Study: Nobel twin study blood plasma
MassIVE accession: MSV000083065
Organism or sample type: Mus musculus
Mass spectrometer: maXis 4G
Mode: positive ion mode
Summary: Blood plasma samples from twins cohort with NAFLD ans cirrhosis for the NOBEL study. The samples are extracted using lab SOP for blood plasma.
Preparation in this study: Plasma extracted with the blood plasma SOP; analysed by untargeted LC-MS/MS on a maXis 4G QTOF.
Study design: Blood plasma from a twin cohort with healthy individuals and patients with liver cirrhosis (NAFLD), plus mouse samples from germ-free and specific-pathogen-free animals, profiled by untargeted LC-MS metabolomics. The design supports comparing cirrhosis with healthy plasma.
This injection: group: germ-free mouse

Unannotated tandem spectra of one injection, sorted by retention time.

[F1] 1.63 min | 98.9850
82.9953 / 5
84.0173 / 15
98.9859 / 100

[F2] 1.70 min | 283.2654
80.9486 / 5
83.0482 / 5
86.0998 / 6
95.0869 / 6
111.1149 / 5
133.0494 / 26
136.0161 / 12
136.0324 / 6
153.0419 / 100
154.0121 / 6
154.0276 / 5
154.9516 / 7
164.9881 / 5
187.1671 / 8
223.0215 / 5
236.9969 / 4
239.1498 / 5
247.0177 / 5
253.8847 / 6
258.9102 / 4
265.0179 / 6
283.2632 / 5

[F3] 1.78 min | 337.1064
125.9739 / 11
131.0046 / 15
142.9390 / 11
164.9934 / 13
209.1104 / 15
211.0419 / 8
232.9351 / 12
244.9012 / 7
248.0050 / 13
250.9411 / 10
250.9895 / 8
257.9263 / 7
260.9584 / 10
266.9733 / 16
277.2183 / 11
280.0193 / 14
288.9728 / 11
312.9356 / 12
315.9462 / 11
333.1613 / 11
335.2229 / 8
337.1052 / 100

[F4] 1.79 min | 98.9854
80.9946 / 19
84.9605 / 16
87.0024 / 11
98.9856 / 100

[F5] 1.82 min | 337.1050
112.9258 / 11
170.0350 / 12
172.0391 / 12
181.0905 / 10
211.0623 / 8
220.9177 / 8
231.0472 / 8
242.8722 / 7
245.9778 / 8
250.0016 / 8
252.9515 / 8
254.8465 / 10
261.0096 / 12
261.9967 / 7
279.9039 / 7
280.8763 / 9
290.0432 / 11
293.9373 / 10
294.0042 / 8
335.1050 / 8
335.1851 / 9
337.1085 / 100

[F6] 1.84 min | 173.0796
80.9505 / 14
84.9614 / 100
109.0622 / 15
112.0280 / 21
112.0848 / 15
118.9211 / 13
125.9883 / 28
126.9413 / 20
128.9850 / 14
136.9439 / 20
136.9909 / 16
137.0132 / 19
138.9088 / 22
140.9890 / 15
143.9984 / 42
150.0196 / 13
154.9384 / 26
155.1060 / 22
155.9580 / 15
161.0286 / 13
168.0466 / 24
173.0824 / 54

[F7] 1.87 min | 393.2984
144.9925 / 14
154.9406 / 6
178.9398 / 9
202.8309 / 9
205.9241 / 7
216.9815 / 13
219.0721 / 12
223.0448 / 10
228.9246 / 20
245.0672 / 6
264.0082 / 23
274.9131 / 8
276.9654 / 15
279.0085 / 11
293.9662 / 10
304.9343 / 14
316.8980 / 8
370.8762 / 6
393.2939 / 100

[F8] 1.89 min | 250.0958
102.0575 / 16
136.0635 / 100
136.1030 / 6
136.1474 / 6
136.1664 / 5
137.0622 / 31
138.9240 / 5
140.0087 / 11
149.0267 / 16
168.9855 / 12
201.1277 / 8
206.9038 / 7
206.9830 / 7
208.9630 / 10
209.0410 / 11
220.9574 / 8
221.0425 / 12
225.0331 / 8
232.9348 / 13
234.0546 / 11
240.9593 / 7
250.0970 / 66

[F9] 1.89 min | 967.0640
211.9344 / 12
233.9012 / 10
321.9690 / 13
406.7701 / 13
457.9806 / 13
527.9912 / 11
555.2205 / 20
565.9480 / 10
573.8674 / 10
641.7242 / 13
700.7095 / 12
713.9487 / 12
768.7999 / 12
781.8981 / 12
788.3901 / 13
795.6498 / 12
800.8665 / 11
803.4281 / 17
822.0229 / 10
921.9279 / 11
922.0076 / 100
923.0120 / 33

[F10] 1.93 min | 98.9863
78.9992 / 13
80.9952 / 23
85.9871 / 13
98.9854 / 100

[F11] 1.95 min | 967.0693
250.9133 / 9
321.8877 / 8
321.9235 / 9
327.9602 / 13
351.0622 / 17
402.8208 / 17
451.9539 / 11
560.9056 / 7
562.7321 / 11
590.7451 / 8
612.8849 / 11
667.4321 / 8
671.7074 / 11
677.9785 / 10
683.9230 / 12
745.4040 / 14
761.5864 / 11
789.9940 / 13
836.2800 / 10
921.8410 / 10
922.0195 / 100
922.9911 / 17

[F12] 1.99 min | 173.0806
84.9604 / 100
90.0579 / 11
90.9047 / 8
101.0588 / 9
104.9761 / 10
110.0128 / 9
113.9437 / 7
118.9216 / 11
125.9880 / 45
132.0083 / 14
134.9900 / 8
136.9321 / 9
142.0293 / 11
142.9644 / 10
143.9961 / 24
150.9464 / 10
154.9681 / 16
155.9699 / 21
156.1126 / 9
162.0081 / 9
162.9817 / 7
173.0839 / 25

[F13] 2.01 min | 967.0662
227.9227 / 13
229.9157 / 14
248.9132 / 14
252.0728 / 18
349.9755 / 11
397.4402 / 12
448.9536 / 13
471.9795 / 10
574.2519 / 12
605.7694 / 10
657.9713 / 12
661.7437 / 16
687.8696 / 18
720.7404 / 10
737.2584 / 16
740.4580 / 16
743.1678 / 12
812.3949 / 13
844.6962 / 11
921.8965 / 11
922.0048 / 100
922.9944 / 36

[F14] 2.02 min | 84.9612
84.9376 / 12
84.9612 / 100

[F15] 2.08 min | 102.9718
84.9617 / 100
85.9683 / 7
85.9865 / 12
88.0245 / 9
102.9692 / 16

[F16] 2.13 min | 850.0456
182.9753 / 4
227.9233 / 5
232.9210 / 5
248.9180 / 3
275.8291 / 3
325.0176 / 3
348.9739 / 3
375.9621 / 3
398.0295 / 3
433.8880 / 4
441.9898 / 6
451.9544 / 4
514.8510 / 4
655.9625 / 4
675.9818 / 9
695.9915 / 3
758.5833 / 3
790.9803 / 4
807.9126 / 3
808.0001 / 100
809.0062 / 14
850.0449 / 21

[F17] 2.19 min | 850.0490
116.1583 / 4
206.9763 / 3
232.9235 / 5
233.0749 / 4
246.9172 / 3
318.8566 / 3
338.9214 / 3
350.9810 / 3
388.9933 / 4
431.9401 / 3
451.9612 / 3
460.9863 / 5
480.8829 / 4
499.9294 / 3
543.9670 / 3
573.9247 / 4
574.8255 / 5
675.9921 / 5
722.7817 / 5
808.0028 / 100
809.0020 / 20
850.0471 / 24

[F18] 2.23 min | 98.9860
80.9346 / 7
80.9938 / 10
84.9622 / 11
96.0071 / 13
98.9851 / 100

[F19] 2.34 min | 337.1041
97.1035 / 12
159.9056 / 10
159.9341 / 13
181.9212 / 8
189.0210 / 11
208.9222 / 10
212.9467 / 11
218.8645 / 9
229.0221 / 16
239.0454 / 14
246.9226 / 11
247.9210 / 13
259.9031 / 13
260.8813 / 9
268.7914 / 8
280.9669 / 11
288.9891 / 8
290.0856 / 12
318.8569 / 12
319.1158 / 10
333.1605 / 9
337.1029 / 100

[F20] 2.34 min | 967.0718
185.9537 / 20
186.9599 / 13
227.9240 / 18
319.9371 / 22
340.8050 / 21
397.9192 / 15
413.9335 / 11
420.4025 / 13
528.2341 / 16
553.7833 / 14
609.6116 / 13
622.8013 / 12
675.5810 / 12
787.2454 / 15
787.4568 / 16
801.8217 / 13
804.8083 / 16
858.9703 / 13
879.2857 / 12
922.0113 / 100
923.0166 / 36
945.0055 / 15

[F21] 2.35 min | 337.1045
163.0208 / 9
166.9676 / 8
167.0254 / 11
168.8741 / 7
174.9559 / 6
176.1208 / 10
177.0073 / 6
181.0884 / 8
187.0551 / 11
190.8524 / 6
191.0239 / 7
219.0601 / 9
243.0467 / 12
246.8680 / 6
246.9483 / 8
247.0735 / 7
291.0220 / 8
312.9516 / 10
335.2010 / 6
337.1064 / 100

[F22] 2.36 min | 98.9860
83.0505 / 15
98.9844 / 100

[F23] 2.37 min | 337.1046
80.9503 / 8
131.0020 / 13
178.9645 / 7
196.9235 / 11
199.8611 / 9
202.8680 / 9
207.0953 / 8
234.0184 / 10
242.9909 / 8
246.8798 / 8
250.9124 / 9
262.9296 / 8
262.9621 / 10
289.0267 / 8
290.0952 / 10
303.9719 / 11
307.0728 / 10
308.8604 / 7
309.0011 / 7
311.1949 / 10
319.9460 / 6
337.1076 / 100

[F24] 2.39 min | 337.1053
132.9631 / 10
157.0211 / 8
164.9934 / 8
166.8783 / 8
168.9812 / 6
195.8927 / 8
197.0244 / 10
200.9921 / 5
202.8581 / 7
231.0468 / 7
239.1029 / 5
247.0465 / 5
253.9555 / 7
255.1804 / 7
263.0400 / 6
263.8291 / 6
276.8918 / 6
278.2223 / 9
308.9068 / 8
309.1107 / 5
312.8637 / 6
337.1056 / 100

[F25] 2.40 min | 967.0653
115.0402 / 13
178.1604 / 9
178.8462 / 8
229.9278 / 7
250.9153 / 10
321.9342 / 8
374.9067 / 8
374.9783 / 8
431.9447 / 7
434.9449 / 6
453.9526 / 7
561.5252 / 10
660.9882 / 9
664.7424 / 6
677.9847 / 6
682.6502 / 6
692.6750 / 7
829.9846 / 7
921.7625 / 7
922.0062 / 100
923.0162 / 10
925.0698 / 7

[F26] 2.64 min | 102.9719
84.9615 / 100
85.9653 / 13
97.0284 / 12
100.9985 / 6

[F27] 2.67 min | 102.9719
79.0194 / 19
81.5202 / 3
84.9608 / 100

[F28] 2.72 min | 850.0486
166.9295 / 3
236.9559 / 4
243.9416 / 6
246.9308 / 3
264.1061 / 4
289.9930 / 4
351.9456 / 4
368.9878 / 4
369.9475 / 4
392.9910 / 4
449.9566 / 6
471.9583 / 4
522.0154 / 4
639.2515 / 3
643.9974 / 4
675.9802 / 7
676.7939 / 4
711.0187 / 4
718.2838 / 4
807.9985 / 100
809.0165 / 23
850.0500 / 17

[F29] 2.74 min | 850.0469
158.9389 / 4
225.9319 / 4
227.9255 / 6
228.9122 / 7
232.9893 / 4
297.9316 / 4
317.9344 / 6
319.9328 / 7
346.9866 / 4
518.7695 / 3
543.9641 / 4
580.8955 / 4
604.7929 / 4
617.8221 / 5
676.0088 / 7
694.0099 / 4
695.9895 / 4
703.8491 / 4
808.0029 / 100
809.0070 / 13
809.3688 / 4
850.0566 / 18

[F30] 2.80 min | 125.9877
84.9619 / 100
85.9644 / 9
88.0259 / 9
99.0034 / 12
102.9715 / 19
107.0249 / 8
125.9897 / 7

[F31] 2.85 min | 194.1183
107.0565 / 8
107.9596 / 19
108.9626 / 4
109.9575 / 5
111.0125 / 7
119.0008 / 6
129.0161 / 7
135.0473 / 32
136.0495 / 5
136.0650 / 12
136.9152 / 7
151.9529 / 5
153.9582 / 7
157.0097 / 6
164.9521 / 8
164.9910 / 11
169.9627 / 15
170.9755 / 7
174.9842 / 5
176.9790 / 6
182.9585 / 7
194.1207 / 100

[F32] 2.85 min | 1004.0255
82.9442 / 5
86.0906 / 10
223.0654 / 6
237.9854 / 10
349.9893 / 5
410.7391 / 11
427.8783 / 4
458.9119 / 7
483.7948 / 4
542.7059 / 4
694.6786 / 9
724.7617 / 5
798.7089 / 7
798.8485 / 7
809.8054 / 8
821.6968 / 5
849.6848 / 6
858.0121 / 7
943.8656 / 10
943.9902 / 100
945.0099 / 27
946.0168 / 9

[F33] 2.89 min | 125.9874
84.9603 / 100
85.9651 / 6
88.0264 / 6
90.9508 / 7
99.0044 / 8
104.0655 / 12
106.0254 / 8
109.0613 / 6
113.0288 / 11
121.0017 / 5
123.0502 / 7

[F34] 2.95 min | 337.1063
122.9555 / 6
123.0435 / 10
123.1187 / 20
132.9725 / 7
161.0132 / 8
188.0784 / 14
199.1164 / 10
211.0541 / 6
231.0549 / 5
235.0095 / 10
237.9751 / 9
244.9461 / 10
258.9906 / 13
260.8189 / 10
264.9096 / 9
267.0773 / 9
275.0800 / 6
290.9989 / 12
313.3444 / 13
319.1387 / 6
335.0757 / 7
337.1071 / 100

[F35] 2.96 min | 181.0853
90.9458 / 7
96.9772 / 4
97.9678 / 4
101.9623 / 4
113.9611 / 7
119.0877 / 5
123.0439 / 31
130.0431 / 4
132.0332 / 6
139.1148 / 6
139.9641 / 6
140.0399 / 4
141.9585 / 23
142.9561 / 4
150.9260 / 7
157.9770 / 11
159.9698 / 24
164.9874 / 4
172.9556 / 4
176.9876 / 4
177.9808 / 4
181.0849 / 100

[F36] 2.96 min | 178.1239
99.9789 / 9
122.9468 / 9
128.9530 / 31
133.0625 / 10
137.1303 / 8
149.0113 / 19
150.0134 / 12
159.0875 / 4
161.0593 / 8
166.9865 / 9
178.1234 / 100

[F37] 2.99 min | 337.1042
93.9756 / 8
115.0399 / 14
142.9508 / 11
143.0281 / 11
184.0051 / 10
188.0672 / 8
191.0235 / 9
196.9438 / 10
208.9851 / 8
221.1130 / 7
235.9971 / 7
236.8788 / 8
238.0261 / 12
243.0250 / 10
246.0331 / 9
274.1642 / 8
277.0996 / 8
278.2218 / 8
295.1131 / 12
327.1182 / 7
335.0860 / 9
337.1051 / 100

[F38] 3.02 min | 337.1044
131.0046 / 10
174.9014 / 10
182.9272 / 13
187.8953 / 10
215.0260 / 14
217.0617 / 5
231.0434 / 13
234.0828 / 11
246.9474 / 8
256.8544 / 11
258.9446 / 13
264.9902 / 8
265.9888 / 10
271.9353 / 13
275.1340 / 15
275.8817 / 9
289.0935 / 9
295.2016 / 9
297.0406 / 19
313.2070 / 14
319.2814 / 11
337.1084 / 100

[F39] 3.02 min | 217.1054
88.9552 / 11
97.0631 / 3
128.9870 / 8
133.9237 / 6
139.0831 / 12
141.0948 / 8
147.0011 / 9
151.0702 / 10
151.9380 / 7
152.9750 / 8
156.1172 / 4
157.0849 / 7
172.0699 / 7
174.9544 / 9
175.9549 / 9
177.0109 / 9
178.0136 / 6
178.9975 / 15
190.0629 / 8
193.0094 / 8
194.7769 / 12
217.1054 / 100

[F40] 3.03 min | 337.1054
123.0403 / 9
157.0201 / 12
181.0887 / 32
186.9258 / 12
200.9669 / 14
206.1008 / 16
224.1755 / 11
233.0084 / 11
243.0414 / 12
243.9637 / 12
245.0015 / 9
245.0515 / 20
259.3097 / 9
259.9985 / 8
261.9867 / 10
295.1920 / 11
302.8940 / 9
308.9557 / 16
310.8789 / 9
315.9596 / 14
335.0949 / 14
337.1060 / 100

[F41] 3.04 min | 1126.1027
115.0372 / 6
142.0696 / 7
144.0831 / 11
146.0619 / 16
170.0591 / 7
188.0714 / 81
189.0715 / 11
205.0995 / 100
206.1024 / 27
209.0855 / 16
394.2962 / 6
578.9592 / 6
589.9918 / 6
632.9334 / 6
677.9695 / 8
719.8025 / 7
786.3410 / 7
922.0060 / 28
923.2672 / 6
978.9257 / 6
984.6156 / 7
985.4623 / 6

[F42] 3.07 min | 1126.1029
146.0618 / 11
170.0614 / 5
188.0720 / 100
189.0729 / 20
205.0991 / 80
209.0759 / 13
399.3824 / 6
604.2643 / 5
609.6094 / 5
627.2347 / 5
635.9833 / 5
666.5483 / 9
677.9807 / 5
754.3338 / 5
757.9349 / 5
785.7149 / 6
789.9641 / 7
868.8866 / 6
922.0148 / 38
923.0158 / 13
966.4836 / 5
1110.9240 / 6

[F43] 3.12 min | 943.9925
279.8867 / 19
310.8151 / 15
357.9257 / 15
361.3403 / 21
409.0085 / 17
463.4676 / 20
464.2032 / 22
485.9037 / 17
513.3766 / 15
524.5765 / 18
531.6782 / 17
535.8674 / 21
544.9763 / 19
663.7958 / 18
670.0364 / 18
704.1519 / 19
732.1293 / 17
740.9691 / 22
760.3357 / 17
796.9199 / 15
835.2623 / 16
943.9850 / 100

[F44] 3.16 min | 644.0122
115.9597 / 19
123.0456 / 16
271.0992 / 16
272.8123 / 16
319.8199 / 18
344.6784 / 23
346.8073 / 16
355.0154 / 22
356.9131 / 18
372.0327 / 27
385.3818 / 16
404.4659 / 16
433.9114 / 19
450.0591 / 20
463.5498 / 22
481.3938 / 19
533.5444 / 24
546.4384 / 16
569.8935 / 22
621.8326 / 18
622.8069 / 16
644.0187 / 100

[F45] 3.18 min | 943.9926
237.0013 / 9
279.0276 / 9
339.8431 / 11
401.0883 / 12
436.0998 / 11
442.2768 / 13
447.4533 / 10
451.4378 / 9
463.9139 / 11
516.3587 / 9
578.8409 / 9
586.4619 / 9
592.8882 / 16
601.5542 / 10
602.0198 / 9
610.2052 / 10
623.2649 / 9
659.8971 / 9
698.3633 / 10
731.2797 / 10
832.2573 / 9
943.9931 / 100

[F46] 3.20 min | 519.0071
151.0082 / 12
197.8701 / 11
229.9222 / 11
241.0766 / 16
259.9875 / 12
273.8783 / 13
321.9296 / 19
335.9597 / 13
406.9200 / 12
409.4525 / 13
423.0300 / 12
424.9492 / 12
432.9060 / 12
434.3239 / 12
457.1203 / 12
458.9230 / 12
459.8996 / 11
490.5656 / 12
498.4928 / 44
498.9887 / 13
507.5007 / 100
519.0048 / 13

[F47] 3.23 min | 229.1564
83.9314 / 4
86.0976 / 28
88.9680 / 4
112.9937 / 4
116.0726 / 100
128.9526 / 19
134.0406 / 4
140.9972 / 4
146.9646 / 4
163.9423 / 13
171.0050 / 5
172.0372 / 4
181.0749 / 4
181.9473 / 6
183.0246 / 4
186.9580 / 17
187.0059 / 5
187.9583 / 4
190.9587 / 5
203.1481 / 4
204.9814 / 4
229.1538 / 56

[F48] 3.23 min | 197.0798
83.0094 / 12
84.9613 / 13
123.0443 / 18
128.9837 / 6
136.9615 / 7
140.9645 / 12
150.9998 / 10
156.9789 / 8
161.0843 / 14
167.0393 / 9
167.9892 / 6
169.9900 / 13
170.9990 / 11
172.9920 / 6
175.1195 / 14
185.0619 / 21
192.9675 / 11
197.0813 / 100

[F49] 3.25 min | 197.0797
83.0096 / 14
84.9593 / 22
90.9485 / 11
112.0312 / 13
113.9419 / 10
113.9637 / 25
115.0208 / 14
123.0454 / 13
125.0384 / 11
131.0622 / 12
131.9104 / 11
136.9244 / 12
144.9731 / 11
154.9670 / 16
155.0780 / 11
156.9679 / 11
158.9886 / 13
161.1355 / 14
172.9530 / 14
172.9935 / 28
178.9948 / 18
197.0822 / 100

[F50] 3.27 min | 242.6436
84.0878 / 35
84.9630 / 24
88.0401 / 78
107.0929 / 32
126.9523 / 22
130.9597 / 22
131.0163 / 25
134.0436 / 30
139.0080 / 63
145.1004 / 21
154.1149 / 50
155.0397 / 36
156.0029 / 23
157.0220 / 100
172.9563 / 22
175.0302 / 58
185.1304 / 22
196.0060 / 23
197.0505 / 21
202.8660 / 23
215.0627 / 27
231.0802 / 29

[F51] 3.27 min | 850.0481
112.9906 / 5
169.0095 / 7
248.9191 / 7
260.8791 / 4
299.9263 / 5
321.0387 / 4
339.9420 / 4
390.8649 / 9
452.9445 / 5
522.3195 / 4
526.1179 / 4
562.7996 / 4
569.9382 / 5
616.8044 / 6
651.0010 / 4
669.9047 / 5
675.9734 / 6
694.0034 / 6
705.4379 / 6
808.0010 / 100
808.9957 / 14
850.0455 / 29

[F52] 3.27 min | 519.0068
149.0663 / 18
150.9729 / 15
241.0418 / 24
281.1038 / 15
299.9338 / 16
316.1791 / 21
317.9438 / 18
325.3288 / 16
354.9644 / 20
373.4476 / 19
411.0126 / 16
421.7253 / 18
430.8772 / 16
433.9453 / 24
439.9437 / 17
440.5329 / 18
442.4855 / 18
498.4958 / 69
507.5056 / 100
508.0009 / 16
508.5002 / 21
510.0069 / 21

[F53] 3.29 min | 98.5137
82.9983 / 100
83.0855 / 60
84.0863 / 47
87.0003 / 75
87.0140 / 77
96.0113 / 68
96.0696 / 26
96.1116 / 19

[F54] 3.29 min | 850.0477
198.9690 / 8
226.1187 / 8
231.0822 / 8
244.9358 / 8
245.9352 / 11
246.9207 / 12
248.9156 / 10
254.9651 / 8
299.9242 / 17
319.9380 / 15
380.1110 / 12
386.8444 / 8
451.9590 / 10
606.4605 / 9
654.4417 / 8
675.1531 / 7
675.9858 / 9
686.7153 / 10
807.7797 / 8
807.9979 / 100
809.0026 / 50
850.0490 / 21

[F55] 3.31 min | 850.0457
175.9857 / 8
185.9501 / 21
216.9545 / 8
227.9275 / 8
245.9405 / 14
247.9334 / 10
254.9706 / 8
271.9274 / 8
297.9308 / 8
299.9229 / 11
300.8730 / 8
431.9615 / 15
471.4219 / 11
478.1370 / 8
620.9554 / 9
659.6313 / 10
673.8268 / 8
675.9872 / 14
700.3981 / 8
808.0035 / 100
808.9972 / 16
850.0460 / 28

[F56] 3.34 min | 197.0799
83.0120 / 20
85.0679 / 7
112.9896 / 6
123.0474 / 24
124.0483 / 8
133.9680 / 7
140.9610 / 6
143.9694 / 7
145.0541 / 8
147.0685 / 9
153.9234 / 6
154.9526 / 5
155.0007 / 9
157.0657 / 7
158.0143 / 7
169.1275 / 9
173.9762 / 6
174.9969 / 7
175.0733 / 11
186.1085 / 11
191.0057 / 5
197.0784 / 100

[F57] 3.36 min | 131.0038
78.0035 / 63
84.9618 / 87
86.0978 / 43
88.0143 / 58
89.9438 / 52
90.9046 / 48
90.9790 / 57
108.0385 / 73
112.0803 / 63
112.9907 / 55
113.9654 / 77
117.0403 / 100
121.9646 / 55
122.0222 / 57
125.0453 / 68
127.0340 / 63
131.0045 / 67

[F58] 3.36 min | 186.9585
88.9589 / 13
95.9746 / 11
98.9889 / 9
100.9904 / 13
109.0670 / 32
119.0190 / 13
127.1205 / 11
128.9525 / 41
129.9688 / 9
135.9461 / 13
141.0932 / 9
141.9587 / 23
145.9292 / 48
153.9547 / 9
163.0066 / 20
163.1170 / 61
163.9412 / 100
169.0546 / 11
169.0892 / 32
181.1252 / 9
181.9520 / 55
186.9599 / 13

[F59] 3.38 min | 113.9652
81.0152 / 7
90.9500 / 17
91.0010 / 3
92.0000 / 9
97.0670 / 7
99.9925 / 9
100.9477 / 8
101.0030 / 10
101.9622 / 6
103.0221 / 9
108.9616 / 8
110.0096 / 9
113.9636 / 100

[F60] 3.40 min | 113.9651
81.9981 / 9
84.0150 / 11
90.9500 / 31
91.0027 / 27
92.0000 / 28
95.0505 / 12
97.0664 / 11
99.0268 / 11
101.0071 / 12
113.9651 / 100

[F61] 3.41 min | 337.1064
82.0763 / 19
84.0801 / 12
131.0035 / 13
177.0050 / 14
177.0917 / 10
181.0689 / 13
198.0585 / 10
201.0598 / 12
211.8603 / 12
214.9237 / 14
220.9634 / 14
233.0338 / 14
255.8798 / 12
263.0266 / 18
285.0867 / 10
292.8940 / 11
301.1339 / 13
307.1434 / 12
309.1028 / 14
311.3856 / 16
325.0548 / 13
337.1072 / 100

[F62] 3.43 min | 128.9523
82.9840 / 15
93.0714 / 7
102.0148 / 15
103.0176 / 14
111.0476 / 26
111.0806 / 23
117.0036 / 6
128.9521 / 100

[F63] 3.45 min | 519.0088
81.0722 / 28
130.0483 / 17
192.0140 / 15
202.9493 / 16
228.9914 / 18
247.0207 / 17
250.9129 / 21
282.9064 / 15
306.9774 / 15
309.9973 / 15
334.9850 / 16
359.0952 / 21
366.9921 / 20
379.1454 / 17
403.3279 / 22
404.0723 / 18
419.9633 / 18
422.1260 / 23
451.4814 / 26
498.4934 / 53
507.4993 / 100
508.4929 / 16
